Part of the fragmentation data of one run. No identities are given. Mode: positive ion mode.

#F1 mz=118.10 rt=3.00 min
58.0648  100
59.0726  30
72.9362  26
71.9280  13
55.9343  9
72.0815  7
89.9390  7
55.0564  3

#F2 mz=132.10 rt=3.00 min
90.9027  100
72.9360  31
55.9342  16
113.9591  15
90.9422  14
86.0950  14
71.9318  13
73.9379  6
71.9261  5
62.9276  4

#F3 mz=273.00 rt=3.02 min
213.1063  100
167.0961  56
192.8985  30
164.8674  28
166.0922  19
69.0688  12
185.0537  10
167.1058  9
97.0593  7

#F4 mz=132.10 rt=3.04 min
104.0569  100
90.9019  82
78.0404  45
72.9383  20
51.0218  16
103.0562  15
52.0257  14
86.0954  13
77.0367  12
113.9557  11
50.0204  9
73.9376  8
55.9342  7
89.9393  7
77.0431  7
90.0523  7
132.0962  5
62.9300  5
71.9304  4
103.0494  3

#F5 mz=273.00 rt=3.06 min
159.0279  100
175.0088  36
119.9265  10
186.1154  10
213.1079  7
184.1190  6
141.9549  6
164.8698  5

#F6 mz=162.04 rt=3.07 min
73.0283  100
116.0733  25
116.0637  16
70.0673  16
104.0473  16
77.0408  13
60.0792  13
143.9617  9
82.0150  7

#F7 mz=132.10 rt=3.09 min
104.0566  100
78.0419  43
77.0387  35
103.0536  21
90.9039  21
72.9388  11
52.0260  10
51.0210  10
55.9335  8
50.0146  6
90.9438  5
86.0944  4
89.9398  4
113.9590  3

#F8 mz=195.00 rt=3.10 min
136.0457  100

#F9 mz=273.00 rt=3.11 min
159.0273  100
175.0026  48
120.0804  29
151.8953  19
119.9288  17

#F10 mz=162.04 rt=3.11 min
73.0280  100
116.0689  31
144.0624  15
98.9650  14
82.0158  14
99.9758  8
85.0262  7
89.0374  5
57.9334  4
70.0662  3
65.0355  3

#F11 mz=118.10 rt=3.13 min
58.0649  100
59.0737  34
72.9372  19
71.9295  14
55.9349  10

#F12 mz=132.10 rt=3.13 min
90.9029  100
72.9370  33
104.0551  18
113.9621  11
55.9336  9
73.9362  8
77.0362  7
86.0967  6
90.9386  6
71.9295  6
90.9441  5
78.0405  4
55.0534  4
89.9445  4
73.9449  3

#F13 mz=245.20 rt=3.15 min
70.0656  100

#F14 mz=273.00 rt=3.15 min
254.8680  100
84.0785  47
216.1490  26
182.9050  16
174.9861  16
71.9257  15
126.9439  13
70.0674  10
231.9164  9

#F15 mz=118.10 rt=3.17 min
58.0645  100
59.0728  35
72.9369  29
71.9298  12
89.9377  9
55.9340  8

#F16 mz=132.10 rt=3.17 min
90.9043  100
72.9363  24
55.9351  17
90.9447  11
73.9373  11
78.0353  6
62.9279  5
62.0605  5
104.0560  3

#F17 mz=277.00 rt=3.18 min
258.9583  100

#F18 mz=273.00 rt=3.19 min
227.1400  100
213.1122  52
185.1376  48
127.0838  40
120.0821  39
192.9323  37
84.0782  36
84.0861  24
185.1223  24
126.0960  20
128.0891  10

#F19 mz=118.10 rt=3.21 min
58.0650  100
59.0734  33
72.9365  32
71.9293  11
55.9356  7
89.9381  6
76.9317  5

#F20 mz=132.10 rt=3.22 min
90.9029  100
72.9350  37
86.0975  25
55.9329  16
62.9294  10
89.9397  9
71.9309  9
73.9384  6
90.9763  5
79.0544  5
104.0615  4

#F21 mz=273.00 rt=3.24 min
120.8897  100
185.0610  74
164.8707  62
231.9717  18
116.0708  13

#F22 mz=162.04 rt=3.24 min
73.0292  100
116.0714  39
100.0803  9
144.0507  8
70.0645  7
103.0347  5
58.0605  3

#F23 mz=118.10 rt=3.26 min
58.0649  100
59.0735  27
72.9368  17
71.9284  11
89.9388  9
55.9350  7
59.9296  4

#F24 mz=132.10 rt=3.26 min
90.9027  100
72.9364  53
55.9350  22
56.9366  10
86.0981  9
73.9370  6
89.9370  6
90.9509  5
62.9281  4

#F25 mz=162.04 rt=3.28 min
73.0280  100
116.0693  35
70.0639  15
143.0393  7
98.9748  4

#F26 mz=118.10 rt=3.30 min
58.0651  100
59.0734  34
72.9357  10
76.9347  7
71.9302  7
55.9359  7
89.9413  4

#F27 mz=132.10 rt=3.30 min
90.9016  100
72.9366  31
86.0956  14
55.9352  12
130.0624  4
56.9414  4
90.9368  4
90.0505  3
71.9298  3

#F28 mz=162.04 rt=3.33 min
73.0283  100
116.0714  51
70.0660  19
99.9701  11
84.9413  8
162.0389  6
144.0430  6
60.0824  5
102.0926  5
58.9425  4

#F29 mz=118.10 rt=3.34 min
58.0649  100
72.9363  29
59.0729  22
55.9351  13
71.9273  10
89.9380  8
71.9373  5
72.0795  4
59.9294  3

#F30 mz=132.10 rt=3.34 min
90.9031  100
72.9335  24
73.9368  19
89.9400  19
86.1063  12
113.9560  10
55.9339  8
90.9405  7
71.9300  7
90.0318  6
62.9280  5
102.9552  4

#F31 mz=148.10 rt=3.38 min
130.0262  100

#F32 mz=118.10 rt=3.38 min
58.0655  100
72.9369  30
59.0734  24
55.9343  13
89.9380  6
71.9277  6

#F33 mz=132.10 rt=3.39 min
90.9039  100
89.9430  24
86.0958  22
72.9369  21
71.9287  15
73.9365  11
55.9333  11
90.0385  10
72.9325  9
62.9286  8
90.9370  4
90.0579  4

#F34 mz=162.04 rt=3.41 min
73.0277  100
116.0737  34
82.0100  12
89.9401  5
72.9384  5
70.0620  5
70.0703  5

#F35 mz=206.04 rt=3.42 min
118.0637  100
176.0725  47
73.0273  34
132.0432  21

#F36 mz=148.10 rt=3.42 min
148.0463  100
148.1101  33

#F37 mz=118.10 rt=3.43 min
58.0653  100
72.9368  49
59.0726  24
71.9291  15
89.9384  11
55.9348  9
76.9337  7

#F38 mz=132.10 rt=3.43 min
90.9028  100
72.9334  34
73.9390  23
55.9337  17
71.9287  12
113.9623  5
89.9387  5
113.9525  4

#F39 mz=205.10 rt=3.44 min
188.0672  100
146.0606  66
115.0558  25
118.0672  23
159.0990  22
144.0786  19
116.0673  17
67.0532  16
205.1014  8
72.9366  7
170.0719  5
127.0528  4
100.9300  4

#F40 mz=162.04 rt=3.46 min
73.0290  100
116.0719  54
70.0632  26
144.0403  13
134.0753  13
103.0408  12
82.0124  11
144.0644  10
72.9370  9
120.0543  9
89.9415  8
144.0805  7
103.0334  6

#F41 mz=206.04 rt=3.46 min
160.0883  100
55.9367  46
160.0496  44
73.0308  30
160.0374  11

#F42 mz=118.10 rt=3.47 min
58.0649  100
72.9366  42
59.0726  30
71.9293  22
55.9342  18
89.9409  15
59.9313  10
76.9322  7
57.8886  5
56.0497  3

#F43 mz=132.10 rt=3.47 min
90.9035  100
72.9339  29
55.9349  14
73.9380  13
71.9286  11
72.9427  9
90.9406  9
89.9401  9
86.0948  9
113.9602  7
62.9281  5

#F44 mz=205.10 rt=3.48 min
188.0677  100
146.0573  97
118.0673  83
117.0607  47
149.0274  45
143.0691  44
145.9128  35
143.0151  35
72.9410  25
144.0763  9
142.0704  9

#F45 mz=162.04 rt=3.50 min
73.0290  100
116.0689  70
60.0789  35
70.0670  21
134.0606  15
82.0111  11
103.0381  10
99.9763  9
65.0404  8
77.0407  6
58.9443  4
98.9598  3

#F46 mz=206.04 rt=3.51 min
160.0914  100
160.1110  100
132.0429  68
73.0245  34
146.0616  24

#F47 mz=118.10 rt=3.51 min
58.0649  100
72.9360  37
59.0734  31
89.9395  17
71.9292  16
55.9338  14
76.9293  6
56.0508  5
72.0795  3

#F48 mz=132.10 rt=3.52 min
90.9024  100
72.9348  39
55.9346  17
89.9352  12
90.9382  7
71.9292  7
77.0378  6
86.0964  6
113.9629  3
90.0477  3

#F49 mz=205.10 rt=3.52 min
188.0742  100
118.0621  63
149.0215  56
121.0310  42
115.0504  33
163.9715  29
117.0666  29
146.0607  19
130.0662  9
55.0559  6

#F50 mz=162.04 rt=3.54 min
73.0285  100
116.0712  32
70.0626  21
82.0111  15
134.0673  12
72.9365  9
55.9356  6
51.0217  5
99.9658  5
98.9621  5
147.0786  3

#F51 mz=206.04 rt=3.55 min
160.0987  100
132.0378  91
55.9329  44
93.0705  19
79.0529  9

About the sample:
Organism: Mus musculus
Mass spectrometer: ABI Sciex 5600 TripleTOF
Genotype: Ahr knockout (Ahr-/-)
Treatment: none (chow diet)
Material: serum
Sample: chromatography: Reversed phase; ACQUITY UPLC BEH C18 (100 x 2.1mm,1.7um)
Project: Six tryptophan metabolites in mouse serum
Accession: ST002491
